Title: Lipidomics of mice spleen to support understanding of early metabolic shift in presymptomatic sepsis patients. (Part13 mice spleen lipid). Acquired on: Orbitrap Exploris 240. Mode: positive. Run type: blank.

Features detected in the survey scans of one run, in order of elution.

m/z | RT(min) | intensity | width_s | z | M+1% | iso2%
685.204 | 14.11 | 1.9e5 | 59 | - | - | -
762.561 | 14.11 | 6.3e4 | 16 | - | - | -
734.529 | 14.11 | 6.3e4 | 5 | - | - | -
675.512 | 14.11 | 6.3e4 | 5 | - | - | -
624.138 | 14.11 | 6.3e4 | 21 | - | - | -
256.300 | 14.11 | 5.8e4 | 4 | - | - | -
909.556 | 14.11 | 5.7e4 | 27 | - | - | -
898.666 | 14.11 | 5.5e4 | 4 | - | - | -
1188.377 | 14.11 | 5.4e4 | 7 | - | - | -
491.309 | 14.11 | 5.3e4 | 12 | - | - | -
549.918 | 14.11 | 4.8e4 | 7 | - | - | -
736.457 | 14.12 | 8.1e4 | 15 | - | - | -
779.239 | 14.12 | 7.5e4 | 10 | - | - | -
607.457 | 14.12 | 7.3e4 | 5 | - | - | -
357.927 | 14.12 | 6.5e4 | 9 | - | - | -
593.443 | 14.12 | 6.3e4 | 5 | - | - | -
281.051 | 14.12 | 6.2e4 | 58 | - | - | -
280.890 | 14.12 | 6.0e4 | 58 | - | - | -
487.393 | 14.12 | 5.2e4 | 6 | - | - | -
329.005 | 14.12 | 4.8e4 | 9 | - | - | -
772.568 | 14.13 | 8.2e4 | 9 | - | - | -
1117.245 | 14.13 | 6.9e4 | 4 | - | - | -
643.150 | 14.13 | 5.9e4 | 4 | - | - | -
701.859 | 14.13 | 5.3e4 | 4 | - | - | -
379.014 | 14.13 | 5.3e4 | 50 | - | - | -
840.626 | 14.13 | 5.2e4 | 5 | - | - | -
538.539 | 14.14 | 9.0e4 | 44 | - | - | -
731.536 | 14.14 | 8.2e4 | 20 | - | - | -
687.202 | 14.14 | 7.8e4 | 24 | - | - | -
740.640 | 14.15 | 1.5e5 | 10 | - | - | -
612.185 | 14.15 | 8.0e4 | 34 | - | - | -
933.693 | 14.15 | 7.6e4 | 18 | - | - | -
876.532 | 14.15 | 6.9e4 | 69 | - | - | -
875.318 | 14.15 | 6.1e4 | 4 | - | - | -
1398.989 | 14.16 | 1.5e5 | 24 | 1 | 112 | 54
998.303 | 14.16 | 9.3e4 | 5 | 1 | 75 | 54
775.565 | 14.16 | 7.3e4 | 7 | - | - | -
666.001 | 14.16 | 7.3e4 | 27 | - | - | -
557.348 | 14.16 | 7.1e4 | 67 | - | - | -
757.638 | 14.16 | 7.1e4 | 30 | - | - | -
832.609 | 14.16 | 5.9e4 | 4 | - | - | -
729.498 | 14.16 | 5.9e4 | 39 | - | - | -
782.687 | 14.16 | 5.9e4 | 5 | - | - | -
997.309 | 14.16 | 5.6e4 | 3 | - | - | -
745.595 | 14.17 | 8.6e4 | 11 | - | - | -
521.829 | 14.17 | 8.1e4 | 54 | - | - | -
703.413 | 14.17 | 8.0e4 | 39 | - | - | -
869.647 | 14.17 | 6.9e4 | 6 | - | - | -
300.202 | 14.17 | 6.4e4 | 37 | - | - | -
243.942 | 14.17 | 6.4e4 | 20 | - | - | -
672.527 | 14.17 | 6.1e4 | 12 | - | - | -
656.494 | 14.17 | 5.7e4 | 3 | - | - | -
628.463 | 14.17 | 5.4e4 | 7 | - | - | -
972.725 | 14.17 | 5.3e4 | 10 | - | - | -
629.555 | 14.17 | 4.8e4 | 18 | - | - | -
888.304 | 14.18 | 1.8e5 | 3 | 1 | 69 | 65
796.703 | 14.18 | 7.4e4 | 13 | - | - | -
776.572 | 14.18 | 6.7e4 | 11 | - | - | -
607.459 | 14.18 | 6.6e4 | 11 | - | - | -
661.495 | 14.18 | 6.3e4 | 28 | - | - | -
425.364 | 14.18 | 6.2e4 | 53 | - | - | -
557.445 | 14.18 | 6.1e4 | 48 | - | - | -
414.868 | 14.18 | 5.6e4 | 17 | - | - | -
813.597 | 14.18 | 5.4e4 | 7 | - | - | -
251.185 | 14.18 | 5.2e4 | 9 | - | - | -
402.358 | 14.18 | 5.1e4 | 17 | - | - | -
687.443 | 14.19 | 1.5e5 | 36 | - | - | -
892.300 | 14.19 | 7.8e4 | 11 | - | - | -
535.335 | 14.19 | 6.5e4 | 38 | - | - | -
652.411 | 14.19 | 6.1e4 | 14 | - | - | -
1042.768 | 14.19 | 5.8e4 | 4 | - | - | -
894.663 | 14.19 | 5.3e4 | 5 | - | - | -
803.590 | 14.20 | 9.0e4 | 7 | - | - | -
559.517 | 14.20 | 8.4e4 | 34 | - | - | -
741.643 | 14.20 | 6.9e4 | 31 | - | - | -
856.305 | 14.20 | 6.7e4 | 6 | - | - | -
673.415 | 14.20 | 5.2e4 | 5 | - | - | -
746.599 | 14.20 | 4.9e4 | 5 | - | - | -
980.594 | 14.21 | 1.0e5 | 65 | - | - | -
811.603 | 14.21 | 8.5e4 | 18 | - | - | -
585.443 | 14.21 | 7.0e4 | 9 | - | - | -
817.941 | 14.21 | 6.7e4 | 7 | - | - | -
789.244 | 14.21 | 4.8e4 | 5 | - | - | -
1336.395 | 14.23 | 1.1e5 | 5 | 1 | 118 | -
1325.394 | 14.23 | 8.3e4 | 3 | - | - | -
798.593 | 14.23 | 6.6e4 | 5 | - | - | -
609.881 | 14.23 | 6.5e4 | 17 | - | - | -
924.270 | 14.23 | 6.4e4 | 54 | - | - | -
480.157 | 14.23 | 6.3e4 | 18 | - | - | -
636.980 | 14.23 | 5.8e4 | 15 | - | - | -
357.927 | 14.23 | 5.4e4 | 41 | - | - | -
1322.391 | 14.24 | 9.8e4 | 3 | 1 | 122 | -
508.545 | 14.24 | 8.6e4 | 3 | - | - | -
964.712 | 14.24 | 6.4e4 | 56 | - | - | -
848.628 | 14.24 | 5.7e4 | 7 | - | - | -
291.253 | 14.24 | 5.5e4 | 51 | - | - | -
768.670 | 14.24 | 5.2e4 | 11 | - | - | -
465.128 | 14.24 | 5.1e4 | 41 | - | - | -
701.193 | 14.25 | 7.4e4 | 11 | - | - | -
789.577 | 14.25 | 6.1e4 | 8 | - | - | -
640.664 | 14.25 | 5.0e4 | 5 | - | - | -
770.650 | 14.26 | 5.9e4 | 13 | - | - | -
256.300 | 14.26 | 5.2e4 | 9 | - | - | -
241.204 | 14.27 | 5.4e4 | 12 | - | - | -
779.239 | 14.28 | 8.4e4 | 17 | - | - | -
635.502 | 14.29 | 8.6e4 | 7 | - | - | -
220.935 | 14.30 | 1.8e5 | 231 | - | - | -
579.535 | 14.30 | 7.9e4 | 6 | - | - | -
1057.282 | 14.30 | 4.8e4 | 3 | - | - | -
614.572 | 14.31 | 1.0e5 | 7 | - | - | -
840.625 | 14.31 | 5.7e4 | 14 | - | - | -
955.759 | 14.32 | 8.1e4 | 13 | 1 | 60 | -
614.409 | 14.32 | 6.1e4 | 12 | - | - | -
1170.419 | 14.32 | 5.9e4 | 3 | - | - | -
659.481 | 14.32 | 5.0e4 | 11 | - | - | -
1006.864 | 14.34 | 8.2e4 | 9 | - | - | -
475.415 | 14.34 | 6.1e4 | 36 | - | - | -
568.348 | 14.34 | 4.9e4 | 26 | - | - | -
760.552 | 14.34 | 4.8e4 | 11 | - | - | -
1130.292 | 14.35 | 1.4e5 | 4 | 1 | 79 | 93
587.868 | 14.35 | 6.8e4 | 32 | - | - | -
1187.358 | 14.35 | 6.5e4 | 3 | - | - | -
778.588 | 14.36 | 1.0e5 | 36 | - | - | -
631.194 | 14.36 | 5.5e4 | 38 | - | - | -
591.496 | 14.36 | 5.2e4 | 23 | - | - | -
559.425 | 14.36 | 5.1e4 | 3 | - | - | -
758.384 | 14.37 | 1.7e5 | 3 | - | - | -
559.554 | 14.37 | 8.7e4 | 3 | - | - | -
721.207 | 14.37 | 6.3e4 | 20 | - | - | -
640.662 | 14.37 | 5.8e4 | 9 | - | - | -
701.860 | 14.37 | 5.7e4 | 19 | - | - | -
812.698 | 14.37 | 5.7e4 | 17 | - | - | -
557.850 | 14.37 | 5.3e4 | 11 | - | - | -
753.428 | 14.38 | 6.0e4 | 3 | - | - | -
767.563 | 14.38 | 5.6e4 | 8 | - | - | -
837.291 | 14.38 | 4.9e4 | 10 | - | - | -
785.669 | 14.39 | 7.5e4 | 12 | - | - | -
821.603 | 14.39 | 5.8e4 | 7 | - | - | -
911.666 | 14.40 | 5.4e4 | 13 | - | - | -
584.359 | 14.40 | 5.3e4 | 6 | - | - | -
761.222 | 14.41 | 5.8e4 | 28 | - | - | -
685.618 | 14.41 | 5.5e4 | 7 | - | - | -
749.548 | 14.41 | 4.9e4 | 4 | - | - | -
909.556 | 14.41 | 4.8e4 | 19 | - | - | -
784.665 | 14.42 | 1.3e5 | 11 | - | - | -
661.538 | 14.42 | 1.3e5 | 8 | 1 | 47 | -
677.513 | 14.42 | 9.5e4 | 10 | - | - | -
762.560 | 14.42 | 7.2e4 | 9 | - | - | -
798.595 | 14.42 | 6.6e4 | 15 | - | - | -
712.645 | 14.44 | 1.4e5 | 16 | 1 | 50 | -
775.565 | 14.44 | 6.1e4 | 14 | - | - | -
698.630 | 14.45 | 7.4e4 | 14 | - | - | -
817.276 | 14.45 | 6.3e4 | 11 | - | - | -
643.150 | 14.45 | 5.6e4 | 7 | - | - | -
978.762 | 14.45 | 5.2e4 | 5 | - | - | -
499.816 | 14.45 | 4.9e4 | 7 | - | - | -
1040.632 | 14.46 | 6.7e4 | 59 | - | - | -
1397.408 | 14.47 | 8.2e4 | 3 | 1 | 82 | -
636.981 | 14.47 | 6.7e4 | 7 | - | - | -
817.943 | 14.47 | 6.2e4 | 22 | - | - | -
985.729 | 14.47 | 5.7e4 | 8 | - | - | -
833.606 | 14.47 | 5.3e4 | 12 | - | - | -
636.676 | 14.47 | 5.2e4 | 11 | - | - | -
1396.407 | 14.47 | 5.1e4 | 3 | - | - | -
1410.415 | 14.48 | 9.3e4 | 4 | 1 | 109 | 97
745.548 | 14.49 | 7.0e4 | 9 | - | - | -
447.118 | 14.49 | 6.0e4 | 44 | - | - | -
716.520 | 14.50 | 8.9e4 | 35 | - | - | -
847.619 | 14.50 | 6.5e4 | 3 | - | - | -
529.414 | 14.50 | 5.0e4 | 8 | - | - | -
604.455 | 14.50 | 4.9e4 | 9 | - | - | -
777.574 | 14.50 | 4.9e4 | 6 | - | - | -
922.771 | 14.52 | 7.6e4 | 17 | - | - | -
529.332 | 14.52 | 6.4e4 | 5 | - | - | -
743.547 | 14.52 | 6.3e4 | 7 | - | - | -
955.705 | 14.52 | 5.4e4 | 20 | - | - | -
914.678 | 14.52 | 4.8e4 | 13 | - | - | -
1205.313 | 14.55 | 9.0e4 | 5 | - | - | -
791.589 | 14.55 | 7.1e4 | 17 | - | - | -
1204.315 | 14.55 | 7.1e4 | 11 | - | - | -
607.459 | 14.55 | 5.2e4 | 7 | - | - | -
820.275 | 14.55 | 5.0e4 | 6 | - | - | -
543.842 | 14.56 | 5.9e4 | 40 | - | - | -
925.270 | 14.56 | 4.9e4 | 6 | - | - | -
590.551 | 14.57 | 8.5e4 | 49 | 1 | 45 | -
818.593 | 14.57 | 7.4e4 | 36 | - | - | -
300.202 | 14.57 | 5.9e4 | 34 | - | - | -
914.347 | 14.57 | 5.8e4 | 12 | - | - | -
984.727 | 14.57 | 5.7e4 | 40 | - | - | -
672.527 | 14.57 | 5.3e4 | 25 | - | - | -
578.437 | 14.57 | 5.3e4 | 28 | - | - | -
949.285 | 14.58 | 9.7e4 | 3 | 1 | 72 | -
948.286 | 14.58 | 8.3e4 | 4 | - | - | -
947.286 | 14.58 | 7.7e4 | 3 | - | - | -
1013.749 | 14.58 | 6.4e4 | 7 | - | - | -
813.597 | 14.58 | 5.8e4 | 8 | - | - | -
953.581 | 14.58 | 5.2e4 | 26 | - | - | -
494.442 | 14.58 | 4.9e4 | 21 | - | - | -
584.358 | 14.58 | 4.9e4 | 12 | - | - | -
789.482 | 14.58 | 4.8e4 | 15 | - | - | -
